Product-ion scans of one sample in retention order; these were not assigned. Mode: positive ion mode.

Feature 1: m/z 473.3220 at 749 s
msms = [(443.650,53),(433.254,84),(415.279,47),(411.304,53),(392.790,80),(390.957,53),(326.006,44),(301.124,47),(246.986,51),(246.256,67),(233.192,53),(232.058,44),(182.999,44),(178.105,100)]

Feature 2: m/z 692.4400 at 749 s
msms = [(692.433,100),(671.968,9),(664.972,14),(591.378,12),(552.507,16),(522.332,10),(492.322,9),(487.243,14),(449.660,9),(297.831,9),(292.970,9),(291.212,11),(233.183,14),(175.129,9)]

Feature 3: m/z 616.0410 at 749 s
msms = [(581.360,27),(578.415,30),(553.340,100),(535.378,31),(523.205,43),(435.499,30),(380.261,27),(380.201,33),(347.199,52),(318.251,91),(175.135,44),(157.111,38),(111.115,29),(103.078,28)]

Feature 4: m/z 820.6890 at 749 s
msms = [(785.078,21),(775.438,21),(763.470,23),(735.428,22),(722.449,21),(717.968,23),(657.053,100),(617.324,21),(553.391,30),(407.209,24),(395.195,20),(361.064,27),(290.109,20),(152.118,35)]

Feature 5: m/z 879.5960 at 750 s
msms = [(879.597,100),(862.697,4),(861.573,4),(820.030,4),(755.721,5),(586.805,3),(545.495,4),(433.963,3),(433.301,3),(353.049,4),(300.259,4),(201.210,4),(158.088,4),(115.084,4)]

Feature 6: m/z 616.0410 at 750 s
msms = [(599.441,86),(576.356,84),(571.448,59),(570.378,68),(530.176,81),(515.359,59),(468.356,78),(425.881,62),(416.270,100),(389.286,65),(381.273,62),(335.258,81),(332.188,59),(292.186,100)]

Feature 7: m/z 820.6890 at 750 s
msms = [(820.695,100),(803.586,6),(758.549,4),(736.529,5),(729.346,4),(564.440,4),(453.115,4),(273.186,5),(261.104,6),(207.011,4),(185.808,4),(159.140,4),(158.029,4),(101.057,4)]

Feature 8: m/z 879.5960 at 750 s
msms = [(879.596,100),(872.352,5),(861.007,3),(837.286,4),(802.355,3),(795.469,3),(766.110,3),(756.451,3),(722.439,4),(639.798,3),(610.953,3),(594.823,5),(577.536,3),(450.683,5)]

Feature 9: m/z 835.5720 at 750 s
msms = [(835.564,100),(801.449,7),(784.499,6),(725.585,5),(681.388,5),(610.409,5),(604.436,5),(583.926,4),(563.380,5),(418.048,10),(357.061,7),(282.051,4),(222.151,13),(89.057,5)]

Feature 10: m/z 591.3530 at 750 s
msms = [(574.427,76),(550.441,49),(518.260,53),(507.325,88),(448.308,49),(426.260,63),(392.235,49),(389.302,100),(388.701,76),(335.193,69),(322.188,49),(235.047,57),(196.143,86),(159.075,47)]

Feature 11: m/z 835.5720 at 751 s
msms = [(835.572,100),(740.505,2),(649.407,2),(636.404,2),(620.745,2),(508.419,3),(465.210,2),(450.273,2),(372.114,4),(357.068,3),(355.062,3),(282.827,2),(251.804,2),(192.078,2)]

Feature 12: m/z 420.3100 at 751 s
msms = [(420.308,100),(380.223,44),(379.303,77),(338.197,52),(318.275,56),(304.303,67),(303.303,46),(229.046,58),(149.034,85),(149.013,71),(138.094,52),(127.035,85),(123.067,46),(85.100,44)]

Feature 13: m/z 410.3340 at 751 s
msms = [(393.328,4),(369.307,7),(196.146,15),(196.133,31),(115.065,6),(115.055,6),(114.055,100),(86.059,11),(83.095,4),(83.086,7)]

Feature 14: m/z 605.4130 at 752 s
msms = [(605.417,100),(586.718,5),(571.420,4),(543.432,4),(534.337,4),(459.391,5),(447.324,4),(446.259,7),(439.282,4),(320.170,4),(228.153,4),(207.152,5),(126.096,4),(93.074,3)]

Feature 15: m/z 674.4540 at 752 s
msms = [(674.461,100),(634.421,14),(634.000,15),(629.340,18),(612.436,10),(573.385,19),(511.405,12),(469.355,17),(412.858,12),(299.261,14),(292.238,24),(291.213,17),(155.115,11),(50.004,16)]

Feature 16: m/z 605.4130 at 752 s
msms = [(577.313,47),(543.435,33),(504.313,33),(451.653,53),(450.222,34),(438.249,53),(438.222,46),(424.197,43),(403.217,40),(384.373,39),(219.188,100),(213.100,44),(170.102,46),(101.063,36)]

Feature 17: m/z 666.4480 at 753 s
msms = [(625.372,62),(599.350,45),(590.441,50),(583.349,45),(548.164,52),(545.939,37),(514.026,37),(478.355,47),(329.187,37),(273.148,37),(181.988,42),(164.115,100),(140.072,39),(103.073,39)]

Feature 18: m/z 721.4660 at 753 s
msms = [(721.460,100),(699.099,20),(653.190,10),(611.358,9),(600.364,10),(576.412,12),(441.316,17),(436.926,10),(435.278,9),(411.988,9),(285.245,9),(267.247,15),(231.092,19),(156.041,9)]

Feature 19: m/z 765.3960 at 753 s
msms = [(765.390,100),(751.939,8),(749.508,8),(748.511,17),(743.500,8),(632.400,9),(611.840,12),(590.492,7),(521.354,13),(470.379,12),(381.955,7),(341.279,9),(240.116,8),(178.105,16)]

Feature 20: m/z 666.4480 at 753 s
msms = [(666.458,100),(622.492,6),(604.458,5),(597.664,5),(576.424,7),(498.519,7),(477.370,8),(460.274,6),(311.297,9),(278.173,6),(264.162,5),(246.172,6),(232.126,5),(101.093,5)]

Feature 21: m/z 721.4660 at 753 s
msms = [(721.460,100),(691.428,10),(631.485,13),(631.419,26),(620.922,17),(471.262,12),(409.188,10),(394.862,21),(271.222,12),(265.108,13),(241.177,12),(212.147,10),(133.087,10),(117.092,10)]

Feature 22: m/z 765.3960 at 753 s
msms = [(765.402,100),(760.482,6),(659.364,5),(629.778,5),(592.326,5),(584.579,5),(570.459,7),(541.005,7),(510.331,5),(491.315,7),(447.981,5),(427.257,7),(295.134,5),(191.037,6)]

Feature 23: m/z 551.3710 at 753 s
msms = [(353.279,97),(138.094,100)]

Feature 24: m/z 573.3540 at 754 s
msms = [(573.346,100),(543.406,41),(476.156,18),(439.299,20),(430.289,18),(380.747,30),(319.162,28),(314.273,20),(307.099,19),(289.115,24),(289.099,20),(261.145,20),(233.078,31),(81.068,20)]

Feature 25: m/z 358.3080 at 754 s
msms = [(341.137,51),(327.235,100),(270.758,51),(259.139,62),(253.171,54),(205.089,54),(201.102,62),(190.161,59),(174.132,62),(116.055,62),(114.050,72),(99.083,51),(95.092,53),(95.087,51)]

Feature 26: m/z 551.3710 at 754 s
msms = [(494.362,38),(453.302,39),(363.186,57),(238.189,37),(238.181,100),(197.120,43),(138.092,69)]

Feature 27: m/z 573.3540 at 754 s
msms = [(533.391,50),(472.398,57),(432.285,100),(429.128,64),(403.278,64),(392.236,55),(390.201,91),(383.337,55),(341.287,57),(300.095,50),(289.104,77),(270.245,64),(233.109,82),(157.112,48)]

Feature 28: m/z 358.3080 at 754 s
msms = [(317.205,51),(274.086,65),(260.147,65),(247.911,54),(247.102,54),(245.138,78),(230.102,100),(217.193,84),(204.981,70),(165.044,97),(150.079,68),(143.958,78),(123.042,62),(116.056,59)]

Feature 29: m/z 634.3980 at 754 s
msms = [(616.390,85),(557.675,44),(496.248,94),(474.867,39),(462.247,63),(420.237,80),(369.253,41),(352.273,44),(346.794,46),(327.255,46),(215.177,67),(200.167,50),(179.117,100),(137.072,72)]

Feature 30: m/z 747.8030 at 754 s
msms = [(747.810,100),(738.566,5),(713.457,5),(708.580,5),(684.238,5),(659.453,5),(629.407,5),(447.291,6),(429.290,8),(364.249,7),(342.161,5),(339.214,7),(338.726,5),(81.029,5)]

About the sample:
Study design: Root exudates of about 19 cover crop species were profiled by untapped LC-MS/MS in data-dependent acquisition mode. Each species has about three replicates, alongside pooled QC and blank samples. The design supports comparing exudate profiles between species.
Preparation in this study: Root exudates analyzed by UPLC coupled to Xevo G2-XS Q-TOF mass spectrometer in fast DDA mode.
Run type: pooled QC
Title: CoverCrop RootExudates LCMS/MS DDA
Tags: cover crops
